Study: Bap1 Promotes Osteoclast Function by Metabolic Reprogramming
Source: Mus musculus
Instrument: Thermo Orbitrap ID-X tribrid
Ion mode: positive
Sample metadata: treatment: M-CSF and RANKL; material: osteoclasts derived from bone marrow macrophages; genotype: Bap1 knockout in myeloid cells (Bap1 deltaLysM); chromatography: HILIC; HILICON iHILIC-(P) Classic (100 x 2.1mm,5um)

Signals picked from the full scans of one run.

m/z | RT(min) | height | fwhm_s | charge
202.216 | 4.49 | 1.9e4 | 14 | -
183.043 | 4.49 | 1.5e4 | 7 | -
126.066 | 4.49 | 1.5e4 | 56 | -
276.196 | 4.49 | 1.4e4 | 18 | -
867.979 | 4.49 | 1.4e4 | 7 | -
354.079 | 4.49 | 1.3e4 | 7 | -
189.087 | 4.49 | 1.2e4 | 16 | -
168.077 | 4.49 | 1.2e4 | 43 | -
318.191 | 4.49 | 1.1e4 | 25 | -
306.695 | 4.49 | 9.8e3 | 11 | -
314.136 | 4.49 | 9.0e3 | 11 | -
458.309 | 4.49 | 8.2e3 | 16 | -
213.095 | 4.49 | 7.2e3 | 25 | -
132.077 | 4.49 | 7.1e3 | 14 | -
203.049 | 4.49 | 6.3e3 | 9 | -
101.107 | 4.49 | 5.8e3 | 16 | -
148.097 | 4.52 | 6.8e4 | 13 | -
133.063 | 4.52 | 3.0e4 | 25 | -
406.232 | 4.52 | 2.7e4 | 13 | 2
344.134 | 4.52 | 1.2e4 | 7 | -
223.108 | 4.52 | 1.2e4 | 11 | -
410.110 | 4.52 | 1.1e4 | 9 | -
113.060 | 4.52 | 1.0e4 | 47 | -
123.964 | 4.52 | 9.5e3 | 25 | -
255.159 | 4.52 | 8.9e3 | 31 | -
234.206 | 4.52 | 7.1e3 | 34 | -
403.232 | 4.52 | 6.0e3 | 23 | -
98.984 | 4.55 | 1.4e5 | 9 | -
198.089 | 4.55 | 1.1e5 | 11 | -
132.066 | 4.55 | 7.7e4 | 9 | -
269.040 | 4.55 | 5.6e4 | 9 | -
186.124 | 4.55 | 3.3e4 | 11 | -
422.159 | 4.55 | 2.4e4 | 18 | -
609.307 | 4.55 | 1.7e4 | 13 | -
100.112 | 4.55 | 1.7e4 | 11 | -
197.176 | 4.55 | 1.5e4 | 13 | -
121.101 | 4.55 | 1.5e4 | 45 | -
244.165 | 4.55 | 1.5e4 | 11 | -
278.123 | 4.55 | 1.4e4 | 9 | -
265.154 | 4.55 | 1.1e4 | 18 | -
290.160 | 4.55 | 1.1e4 | 29 | -
134.081 | 4.55 | 9.4e3 | 25 | -
153.091 | 4.55 | 9.2e3 | 29 | -
425.203 | 4.55 | 9.0e3 | 18 | -
169.086 | 4.55 | 7.8e3 | 20 | -
212.102 | 4.55 | 6.8e3 | 11 | -
140.082 | 4.55 | 6.6e3 | 43 | -
333.335 | 4.55 | 5.6e3 | 13 | -
173.021 | 4.58 | 3.6e4 | 9 | -
404.148 | 4.58 | 3.6e4 | 7 | -
114.055 | 4.58 | 3.4e4 | 9 | -
159.113 | 4.58 | 2.9e4 | 11 | -
235.913 | 4.58 | 2.9e4 | 29 | -
141.113 | 4.58 | 2.8e4 | 20 | -
228.196 | 4.58 | 2.8e4 | 43 | -
130.086 | 4.58 | 2.4e4 | 18 | -
364.137 | 4.58 | 2.4e4 | 11 | -
424.254 | 4.58 | 2.3e4 | 11 | -
125.107 | 4.58 | 2.0e4 | 70 | -
344.147 | 4.58 | 1.9e4 | 9 | -
99.044 | 4.58 | 1.7e4 | 34 | -
376.117 | 4.58 | 1.6e4 | 14 | -
178.123 | 4.58 | 1.3e4 | 48 | -
364.233 | 4.58 | 1.3e4 | 36 | -
155.107 | 4.58 | 1.2e4 | 27 | -
120.056 | 4.58 | 1.2e4 | 45 | -
214.099 | 4.58 | 1.0e4 | 11 | -
195.088 | 4.58 | 1.0e4 | 16 | -
248.032 | 4.58 | 9.9e3 | 18 | -
237.911 | 4.58 | 9.4e3 | 18 | -
147.984 | 4.58 | 9.3e3 | 16 | -
197.117 | 4.58 | 7.5e3 | 29 | -
402.271 | 4.58 | 6.7e3 | 7 | -
212.101 | 4.58 | 6.6e3 | 14 | -
160.097 | 4.61 | 5.8e4 | 13 | -
233.915 | 4.61 | 3.2e4 | 71 | -
408.095 | 4.61 | 2.6e4 | 11 | -
199.083 | 4.61 | 2.5e4 | 7 | -
500.296 | 4.61 | 2.0e4 | 9 | -
158.154 | 4.61 | 1.8e4 | 64 | -
75.055 | 4.61 | 1.5e4 | 43 | -
230.102 | 4.61 | 1.5e4 | 7 | -
200.237 | 4.61 | 1.2e4 | 18 | -
269.111 | 4.61 | 1.2e4 | 7 | -
195.138 | 4.61 | 1.1e4 | 48 | -
438.270 | 4.61 | 1.1e4 | 9 | -
494.296 | 4.61 | 8.6e3 | 9 | -
380.228 | 4.61 | 7.9e3 | 34 | -
118.090 | 4.64 | 3.7e4 | 7 | -
440.143 | 4.64 | 3.6e4 | 7 | -
126.055 | 4.64 | 3.6e4 | 20 | -
270.119 | 4.64 | 2.2e4 | 11 | -
207.076 | 4.64 | 2.1e4 | 9 | -
116.037 | 4.64 | 1.3e4 | 27 | -
361.172 | 4.64 | 1.2e4 | 16 | -
460.288 | 4.64 | 1.1e4 | 11 | -
420.259 | 4.64 | 9.8e3 | 18 | -
163.098 | 4.64 | 7.5e3 | 25 | -
138.055 | 4.67 | 5.9e4 | 19 | -
221.113 | 4.67 | 5.0e4 | 11 | -
323.064 | 4.67 | 4.1e4 | 9 | -
186.076 | 4.67 | 3.6e4 | 13 | -
760.584 | 4.67 | 3.0e4 | 16 | -
742.907 | 4.67 | 2.5e4 | 7 | -
347.102 | 4.67 | 2.0e4 | 12 | -
131.081 | 4.67 | 1.8e4 | 21 | -
205.090 | 4.67 | 1.7e4 | 14 | -
786.600 | 4.67 | 1.5e4 | 20 | -
383.218 | 4.67 | 1.2e4 | 54 | -
378.212 | 4.67 | 1.0e4 | 11 | -
145.097 | 4.67 | 9.6e3 | 16 | -
150.091 | 4.67 | 9.0e3 | 25 | -
406.244 | 4.67 | 7.6e3 | 14 | -
219.019 | 4.70 | 6.6e4 | 12 | -
266.234 | 4.70 | 4.9e4 | 14 | -
381.084 | 4.70 | 3.5e4 | 7 | -
240.109 | 4.70 | 3.2e4 | 12 | -
221.017 | 4.70 | 2.7e4 | 11 | -
116.067 | 4.70 | 2.7e4 | 12 | -
575.322 | 4.70 | 1.6e4 | 7 | -
386.158 | 4.70 | 1.0e4 | 7 | -
413.203 | 4.70 | 1.0e4 | 9 | -
99.075 | 4.70 | 9.8e3 | 29 | -
418.244 | 4.70 | 8.7e3 | 7 | -
286.140 | 4.70 | 8.5e3 | 11 | -
478.185 | 4.70 | 7.8e3 | 16 | -
350.102 | 4.73 | 4.2e4 | 21 | -
327.158 | 4.73 | 3.5e4 | 9 | -
238.165 | 4.73 | 2.3e4 | 14 | -
68.049 | 4.73 | 2.3e4 | 11 | -
116.079 | 4.73 | 1.4e4 | 9 | -
116.074 | 4.76 | 8.5e4 | 10 | -
200.139 | 4.76 | 4.3e4 | 16 | -
116.075 | 4.76 | 3.4e4 | 11 | -
173.128 | 4.76 | 2.3e4 | 11 | -
84.081 | 4.76 | 1.4e4 | 25 | -
116.073 | 4.79 | 1.2e5 | 12 | -
318.300 | 4.79 | 5.8e4 | 32 | -
422.239 | 4.79 | 3.0e4 | 14 | -
668.208 | 4.79 | 2.2e4 | 9 | -
116.078 | 4.79 | 2.0e4 | 9 | -
436.254 | 4.79 | 1.5e4 | 18 | -
129.066 | 4.79 | 1.2e4 | 52 | -
191.104 | 4.79 | 1.1e4 | 61 | -
203.139 | 4.82 | 1.4e5 | 19 | 1
178.071 | 4.82 | 6.9e4 | 12 | -
427.192 | 4.82 | 3.1e4 | 17 | -
128.071 | 4.82 | 2.5e4 | 22 | -
97.076 | 4.82 | 2.4e4 | 40 | -
429.764 | 4.82 | 2.3e4 | 10 | -
152.107 | 4.82 | 1.2e4 | 41 | -
101.017 | 4.85 | 1.1e5 | 14 | -
100.076 | 4.85 | 6.9e4 | 17 | -
483.139 | 4.85 | 6.1e4 | 12 | -
487.177 | 4.85 | 4.0e4 | 13 | -
156.102 | 4.85 | 3.5e4 | 7 | -
306.081 | 4.85 | 3.4e4 | 15 | -
231.145 | 4.85 | 3.1e4 | 10 | -
471.238 | 4.85 | 3.0e4 | 10 | -
348.170 | 4.85 | 3.0e4 | 12 | -
652.267 | 4.85 | 2.9e4 | 9 | -
115.075 | 4.85 | 1.8e4 | 62 | -
148.097 | 4.85 | 1.7e4 | 10 | -
175.030 | 4.85 | 1.4e4 | 10 | -
310.126 | 4.87 | 1.2e5 | 13 | -
153.041 | 4.87 | 1.1e5 | 12 | -
153.054 | 4.87 | 7.5e4 | 10 | -
902.310 | 4.87 | 3.7e4 | 13 | -
567.190 | 4.87 | 3.6e4 | 7 | -
166.050 | 4.87 | 3.1e4 | 13 | -
406.157 | 4.87 | 3.1e4 | 10 | -
109.076 | 4.87 | 2.7e4 | 20 | -
110.060 | 4.87 | 1.9e4 | 22 | -
112.087 | 4.87 | 1.6e4 | 10 | -
569.293 | 4.90 | 1.2e5 | 8 | -
282.118 | 4.90 | 1.2e5 | 13 | 1
274.102 | 4.90 | 1.0e5 | 12 | -
179.034 | 4.90 | 1.0e5 | 15 | -
196.073 | 4.90 | 1.0e5 | 13 | -
135.030 | 4.90 | 8.1e4 | 8 | -
413.177 | 4.90 | 6.8e4 | 17 | -
150.055 | 4.90 | 5.4e4 | 13 | -
154.050 | 4.90 | 4.9e4 | 10 | -
285.096 | 4.90 | 4.7e4 | 8 | -
68.523 | 4.90 | 4.2e4 | 13 | -
77.528 | 4.90 | 3.6e4 | 15 | -
300.089 | 4.90 | 3.5e4 | 15 | -
106.053 | 4.90 | 3.2e4 | 42 | -
233.113 | 4.90 | 3.0e4 | 10 | -
68.802 | 4.90 | 2.4e4 | 10 | -
430.772 | 4.90 | 2.4e4 | 7 | -
293.099 | 4.90 | 2.3e4 | 10 | -
73.026 | 4.90 | 2.1e4 | 13 | -
144.984 | 4.90 | 2.0e4 | 17 | -
97.028 | 4.90 | 1.9e4 | 10 | -
657.175 | 4.90 | 1.8e4 | 12 | -
167.082 | 4.90 | 1.5e4 | 17 | -
232.082 | 4.93 | 1.4e5 | 13 | -
167.034 | 4.93 | 1.4e5 | 13 | -
175.054 | 4.93 | 8.9e4 | 10 | -
238.071 | 4.93 | 7.9e4 | 10 | -
276.065 | 4.93 | 5.7e4 | 10 | -
928.324 | 4.93 | 5.2e4 | 8 | -
182.045 | 4.93 | 4.8e4 | 13 | -
275.089 | 4.93 | 4.7e4 | 13 | -
184.060 | 4.93 | 4.6e4 | 13 | -
120.044 | 4.93 | 4.1e4 | 8 | -
77.528 | 4.93 | 4.1e4 | 13 | -
355.171 | 4.93 | 4.1e4 | 15 | -
68.523 | 4.93 | 3.6e4 | 13 | -
294.181 | 4.93 | 3.4e4 | 7 | -
190.107 | 4.93 | 3.3e4 | 40 | -
136.039 | 4.93 | 3.2e4 | 10 | -
521.201 | 4.93 | 3.2e4 | 17 | -
132.044 | 4.93 | 2.6e4 | 10 | -
73.025 | 4.93 | 2.6e4 | 12 | -
330.131 | 4.93 | 2.1e4 | 10 | -
173.478 | 4.96 | 1.2e5 | 24 | -
310.104 | 4.96 | 1.1e5 | 15 | -
348.069 | 4.96 | 6.7e4 | 33 | -
488.728 | 4.96 | 5.8e4 | 8 | 2
327.140 | 4.96 | 5.1e4 | 10 | -
262.129 | 4.96 | 4.9e4 | 7 | -
178.050 | 4.96 | 4.6e4 | 13 | -
264.108 | 4.96 | 4.1e4 | 13 | -
378.066 | 4.96 | 3.3e4 | 10 | -
148.039 | 4.96 | 2.7e4 | 12 | -
68.802 | 4.96 | 2.2e4 | 10 | -
122.060 | 4.96 | 2.2e4 | 12 | -
268.104 | 4.99 | 1.4e5 | 8 | -
414.087 | 4.99 | 9.9e4 | 13 | -
388.129 | 4.99 | 9.6e4 | 13 | -
214.091 | 4.99 | 7.6e4 | 62 | -
627.205 | 4.99 | 7.0e4 | 12 | -
332.076 | 4.99 | 6.1e4 | 10 | -
112.051 | 4.99 | 3.1e4 | 12 | -
158.092 | 4.99 | 3.0e4 | 8 | -
226.071 | 4.99 | 2.9e4 | 12 | -
230.158 | 4.99 | 2.4e4 | 10 | -
256.078 | 4.99 | 2.0e4 | 8 | -
314.085 | 4.99 | 2.0e4 | 12 | -
139.095 | 4.99 | 1.6e4 | 40 | -
98.096 | 4.99 | 1.6e4 | 24 | -
143.082 | 5.01 | 7.1e4 | 10 | -
782.568 | 5.01 | 5.4e4 | 21 | -
808.585 | 5.01 | 4.0e4 | 15 | -
413.124 | 5.01 | 3.5e4 | 5 | -
133.063 | 5.01 | 2.7e4 | 45 | -
103.131 | 5.01 | 2.5e4 | 33 | -
413.091 | 5.01 | 2.4e4 | 17 | -
170.081 | 5.01 | 2.4e4 | 12 | -
122.081 | 5.01 | 2.3e4 | 40 | -
123.066 | 5.01 | 2.2e4 | 17 | -
191.104 | 5.01 | 1.7e4 | 10 | -
372.142 | 5.04 | 1.4e5 | 9 | -
249.054 | 5.04 | 5.2e4 | 9 | -
248.113 | 5.04 | 4.4e4 | 10 | -
198.149 | 5.04 | 2.8e4 | 40 | -
172.116 | 5.04 | 2.8e4 | 31 | -
106.065 | 5.04 | 2.6e4 | 20 | -
350.115 | 5.04 | 2.1e4 | 12 | -
245.124 | 5.04 | 1.8e4 | 10 | -
194.085 | 5.07 | 1.0e5 | 36 | -
103.039 | 5.07 | 8.8e4 | 10 | -
102.091 | 5.07 | 8.6e4 | 10 | -
725.379 | 5.07 | 8.3e4 | 10 | 3
163.109 | 5.07 | 7.8e4 | 10 | -
162.119 | 5.07 | 7.2e4 | 10 | -
744.387 | 5.07 | 5.2e4 | 7 | 3
473.176 | 5.07 | 4.4e4 | 7 | -
454.182 | 5.07 | 3.4e4 | 9 | -
121.065 | 5.07 | 2.9e4 | 9 | -
151.087 | 5.07 | 2.3e4 | 30 | -
152.082 | 5.07 | 2.2e4 | 31 | -
304.300 | 5.07 | 1.2e4 | 25 | -
284.080 | 5.10 | 4.9e4 | 14 | -
400.244 | 5.10 | 4.3e4 | 31 | -
109.065 | 5.10 | 2.3e4 | 9 | -
613.152 | 5.13 | 2.9e4 | 7 | -
404.123 | 5.13 | 2.9e4 | 10 | -
84.081 | 5.13 | 2.5e4 | 12 | -
542.330 | 5.13 | 2.3e4 | 9 | -
365.207 | 5.13 | 2.1e4 | 40 | -
97.065 | 5.13 | 1.9e4 | 25 | -
166.107 | 5.13 | 1.9e4 | 12 | -
338.342 | 5.13 | 1.3e4 | 7 | -
184.073 | 5.13 | 9.9e3 | 9 | -
255.159 | 5.13 | 9.1e3 | 14 | -
378.941 | 5.16 | 1.4e5 | 9 | -
677.243 | 5.16 | 6.3e4 | 14 | 2
322.107 | 5.16 | 5.6e4 | 9 | -
423.237 | 5.16 | 5.0e4 | 7 | 2
190.977 | 5.16 | 3.5e4 | 11 | -
400.923 | 5.16 | 3.5e4 | 9 | -
560.015 | 5.16 | 2.6e4 | 7 | -
186.222 | 5.16 | 2.1e4 | 12 | -
610.283 | 5.16 | 2.0e4 | 7 | -
248.032 | 5.16 | 2.0e4 | 37 | -
212.089 | 5.16 | 2.0e4 | 12 | -
383.218 | 5.16 | 1.9e4 | 18 | -
137.096 | 5.16 | 1.7e4 | 40 | -
336.202 | 5.16 | 1.6e4 | 21 | -
360.140 | 5.16 | 1.4e4 | 9 | -
144.985 | 5.16 | 1.1e4 | 14 | -
99.075 | 5.16 | 1.0e4 | 23 | -
127.123 | 5.16 | 7.5e3 | 12 | -
284.959 | 5.19 | 1.3e5 | 11 | -
342.166 | 5.19 | 2.7e4 | 26 | -
344.926 | 5.19 | 2.7e4 | 11 | -
306.941 | 5.19 | 2.4e4 | 9 | -
608.256 | 5.19 | 2.1e4 | 7 | -
472.923 | 5.19 | 1.7e4 | 9 | -
329.093 | 5.19 | 1.3e4 | 9 | -
169.086 | 5.19 | 7.6e3 | 16 | -
318.191 | 5.19 | 7.5e3 | 14 | -
418.719 | 5.22 | 9.9e4 | 9 | 2
189.087 | 5.22 | 7.4e4 | 12 | -
733.428 | 5.22 | 6.6e4 | 11 | 2
149.027 | 5.22 | 4.5e4 | 9 | -
191.048 | 5.22 | 4.4e4 | 9 | -
231.097 | 5.22 | 4.3e4 | 16 | -
910.923 | 5.22 | 3.8e4 | 7 | 2
132.066 | 5.22 | 2.8e4 | 16 | -
179.048 | 5.22 | 2.2e4 | 11 | -
257.161 | 5.22 | 2.1e4 | 11 | -
160.060 | 5.22 | 2.0e4 | 11 | -
836.430 | 5.22 | 1.9e4 | 7 | -
516.930 | 5.22 | 1.8e4 | 7 | -
487.177 | 5.22 | 1.7e4 | 7 | -
147.114 | 5.22 | 1.4e4 | 9 | -
288.192 | 5.22 | 1.4e4 | 16 | -
244.191 | 5.22 | 1.3e4 | 16 | -
865.477 | 5.22 | 9.4e3 | 7 | -
313.176 | 5.22 | 9.2e3 | 14 | -
142.050 | 5.22 | 9.2e3 | 9 | -
194.102 | 5.22 | 7.6e3 | 14 | -
144.102 | 5.25 | 1.2e5 | 11 | 1
414.539 | 5.25 | 4.5e4 | 11 | 3
233.113 | 5.25 | 3.8e4 | 9 | -
87.044 | 5.25 | 3.5e4 | 11 | -
239.139 | 5.25 | 2.6e4 | 30 | -
114.055 | 5.25 | 2.4e4 | 9 | -
166.086 | 5.25 | 1.5e4 | 35 | -
342.073 | 5.25 | 1.2e4 | 9 | -
153.066 | 5.25 | 5.4e3 | 9 | -
364.117 | 5.28 | 5.1e4 | 20 | -
370.091 | 5.28 | 4.0e4 | 9 | -
174.185 | 5.28 | 3.6e4 | 13 | -
217.155 | 5.28 | 3.2e4 | 9 | -
194.139 | 5.28 | 2.6e4 | 21 | -
416.229 | 5.28 | 1.7e4 | 9 | -
260.197 | 5.28 | 1.6e4 | 9 | -
146.092 | 5.28 | 1.2e4 | 7 | -
98.060 | 5.28 | 8.7e3 | 18 | -
214.099 | 5.28 | 7.8e3 | 7 | -
161.038 | 5.28 | 6.3e3 | 9 | -
882.892 | 5.31 | 1.3e5 | 9 | 2
413.124 | 5.31 | 5.0e4 | 13 | -
234.077 | 5.31 | 3.8e4 | 13 | -
470.309 | 5.31 | 3.0e4 | 11 | -
196.073 | 5.31 | 2.4e4 | 7 | -
371.102 | 5.31 | 2.0e4 | 7 | -
272.126 | 5.31 | 1.6e4 | 5 | -
369.213 | 5.31 | 1.6e4 | 11 | -
161.092 | 5.31 | 1.4e4 | 14 | -
358.126 | 5.31 | 1.4e4 | 9 | -
235.658 | 5.31 | 1.1e4 | 11 | -
215.103 | 5.31 | 1.0e4 | 9 | -
316.284 | 5.31 | 1.0e4 | 11 | -
320.207 | 5.31 | 1.0e4 | 9 | -
187.108 | 5.31 | 8.9e3 | 11 | -
255.218 | 5.34 | 5.6e4 | 18 | -
302.136 | 5.34 | 4.7e4 | 11 | -
192.032 | 5.34 | 3.7e4 | 9 | -
210.112 | 5.34 | 2.3e4 | 13 | -
175.071 | 5.34 | 2.2e4 | 11 | -
464.256 | 5.34 | 1.6e4 | 9 | -
123.056 | 5.37 | 1.1e5 | 7 | -
375.206 | 5.37 | 3.5e4 | 11 | 1
126.066 | 5.37 | 3.0e4 | 16 | -
357.213 | 5.37 | 2.3e4 | 14 | -
116.107 | 5.37 | 1.8e4 | 35 | -
359.240 | 5.37 | 1.6e4 | 11 | -
169.097 | 5.37 | 1.6e4 | 27 | -
273.090 | 5.37 | 1.3e4 | 7 | -
437.188 | 5.37 | 1.3e4 | 7 | -
341.206 | 5.37 | 1.2e4 | 7 | -
130.086 | 5.37 | 1.0e4 | 13 | -
309.094 | 5.37 | 1.0e4 | 18 | -
149.071 | 5.37 | 9.8e3 | 14 | -
606.390 | 5.37 | 8.6e3 | 9 | -
157.086 | 5.37 | 5.5e3 | 13 | -
336.086 | 5.40 | 6.8e4 | 11 | -
488.044 | 5.40 | 4.0e4 | 7 | -
148.097 | 5.40 | 3.2e4 | 11 | -
357.250 | 5.40 | 3.0e4 | 12 | -
578.267 | 5.40 | 1.9e4 | 7 | -
247.129 | 5.40 | 1.8e4 | 9 | -
156.102 | 5.40 | 1.7e4 | 16 | -
112.087 | 5.40 | 1.5e4 | 16 | -
